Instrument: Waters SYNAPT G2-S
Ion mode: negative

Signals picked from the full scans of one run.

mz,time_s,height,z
313.057,121,7.1e3,-
230.013,121,5.6e3,-
242.996,123,2.6e5,-
247.028,123,2.2e5,1
261.007,123,1.3e5,1
285.061,123,9.8e4,1
163.039,123,7.1e4,-
167.071,123,1.9e4,-
278.106,123,1.5e4,-
119.050,123,1.1e4,-
621.110,123,1.0e4,1
156.066,123,7.6e3,-
329.088,123,6.1e3,-
222.077,123,5.2e3,-
389.181,123,4.6e3,-
336.072,124,1.5e5,1
175.024,124,2.0e4,1
113.024,124,1.5e4,1
678.169,124,9.0e3,-
350.128,124,5.5e3,-
172.991,125,7.3e5,1
273.007,125,3.1e5,1
275.023,125,8.8e4,1
193.050,125,6.3e4,1
272.059,125,5.9e4,-
160.040,125,2.6e4,-
151.039,125,1.8e4,1
242.049,125,1.6e4,-
333.028,125,1.0e4,-
134.037,125,6.8e3,-
293.015,125,5.1e3,-
258.991,126,9.7e4,1
341.087,126,5.1e4,1
230.996,126,4.3e4,-
179.034,126,2.2e4,1
293.124,126,1.6e4,1
270.991,126,9.7e3,1
233.012,126,8.7e3,-
135.044,126,8.1e3,1
175.061,127,2.6e5,-
158.082,127,6.7e4,1
115.039,127,3.3e4,-
582.090,127,1.4e4,1
113.060,127,1.4e4,-
162.055,127,1.4e4,-
364.016,127,5.0e3,1
246.992,128,1.9e4,1
153.019,128,1.2e4,-
455.069,128,1.1e4,-
348.130,128,5.9e3,1
167.034,128,5.0e3,-
239.997,129,3.4e4,1
203.001,129,1.8e4,1
294.101,129,1.2e4,-
218.996,129,8.2e3,-
220.061,129,7.2e3,-
594.149,129,5.0e3,-
245.012,130,1.7e6,1
252.087,130,4.8e4,1
165.055,130,4.4e4,1
443.167,130,4.2e4,-
291.102,130,1.6e4,-
513.014,130,1.2e4,-
281.114,130,1.1e4,-
121.065,130,9.4e3,-
661.181,130,4.9e3,-
528.988,130,4.5e3,-
387.166,131,1.4e5,1
305.070,131,4.0e4,1
261.007,131,3.7e4,1
633.186,131,8.4e3,1
375.131,131,7.7e3,-
339.111,131,4.9e3,-
457.181,131,4.6e3,-
129.055,131,4.5e3,-
308.098,132,1.3e5,1
308.077,132,4.7e4,-
158.082,132,3.0e4,-
242.997,132,2.3e4,-
215.002,132,2.1e4,1
261.088,132,1.7e4,-
204.981,132,1.7e4,1
463.088,132,1.1e4,-
230.103,132,9.1e3,-
403.197,132,9.0e3,1
163.039,132,6.0e3,1
485.113,134,5.3e3,-
446.994,135,6.6e3,-
389.182,135,5.8e3,-
193.035,135,5.7e3,-
431.192,135,4.8e3,-
212.002,136,8.6e5,1
188.986,136,3.3e5,1
109.029,136,3.7e4,1
500.135,136,7.5e3,-
178.051,137,8.0e5,1
134.061,137,1.6e5,1
230.997,137,1.2e5,1
269.114,137,4.8e4,-
364.140,137,4.0e4,1
399.166,137,1.6e4,1
210.077,137,1.6e4,-
287.125,137,1.0e4,-
151.040,137,9.8e3,1
445.078,137,8.9e3,-
132.045,137,7.9e3,1
250.072,137,6.9e3,-
286.003,137,6.0e3,1
429.083,138,3.9e5,1
253.050,138,1.3e5,1
404.193,138,8.0e4,1
642.093,138,3.0e4,-
175.024,138,2.9e4,1
287.023,138,1.7e4,-
242.013,138,1.6e4,1
113.024,138,1.6e4,1
319.140,138,1.5e4,1
415.161,138,9.1e3,1
222.080,138,7.6e3,-
162.056,138,5.6e3,1
305.070,138,4.5e3,-
295.130,139,3.4e5,1
725.221,139,4.2e4,-
508.140,139,5.4e3,-
273.092,139,5.0e3,-
459.094,140,4.6e4,1
401.182,140,4.4e4,1
332.081,140,1.7e4,1
283.061,140,1.0e4,-
268.038,140,4.9e3,-
449.110,140,4.6e3,-
387.166,141,4.6e4,1
129.055,141,1.3e4,-
708.130,141,1.1e4,-
348.087,142,1.1e5,-
495.120,142,1.3e4,-
447.156,142,9.5e3,-
371.135,143,8.2e4,-
222.026,143,7.2e4,-
213.077,143,1.1e4,-
404.193,145,2.3e5,1
256.065,145,1.2e4,-
403.197,145,1.2e4,-
180.066,146,1.2e4,-
301.140,146,8.6e3,-
415.161,146,7.3e3,1
236.059,146,7.0e3,1
347.135,146,6.4e3,1
250.072,147,6.0e4,1
132.030,147,1.2e4,-
295.130,148,1.1e4,-
275.023,148,5.9e3,1
299.077,149,3.8e4,1
293.016,149,1.9e4,1
243.123,149,5.7e3,-
336.072,149,5.0e3,-
175.024,150,1.0e4,-
193.035,150,6.8e3,-
113.024,150,5.5e3,1
768.179,150,4.9e3,-
405.213,150,4.6e3,-
431.098,151,1.7e5,1
172.098,151,3.4e4,-
863.206,151,3.3e4,1
435.141,151,2.3e4,1
190.051,151,1.8e4,-
146.061,151,1.6e4,-
130.087,151,1.5e4,-
255.066,151,1.5e4,-
121.029,151,1.2e4,-
239.092,151,6.0e3,-
131.071,151,6.0e3,-
222.077,151,5.5e3,-
192.066,152,7.2e4,-
253.035,152,3.1e4,1
225.113,152,1.3e4,-
130.998,152,1.2e4,-
471.163,152,7.1e3,-
103.003,152,6.4e3,-
201.113,152,6.0e3,-
172.991,153,8.5e4,1
307.140,153,6.8e4,1
293.063,153,2.5e4,1
224.093,153,2.2e4,-
218.997,153,1.7e4,1
319.140,153,7.6e3,-
416.192,153,7.2e3,-
193.050,153,5.0e3,1
273.007,154,1.8e4,1
174.022,154,1.6e4,-
242.997,156,6.6e3,-
418.208,157,3.7e4,1
258.992,157,6.4e3,-
335.125,157,4.5e3,-
429.083,158,5.8e4,1
252.051,158,7.3e3,-
253.051,158,5.9e3,-
451.064,158,4.7e3,-
275.104,158,4.6e3,-
163.040,159,1.6e4,1
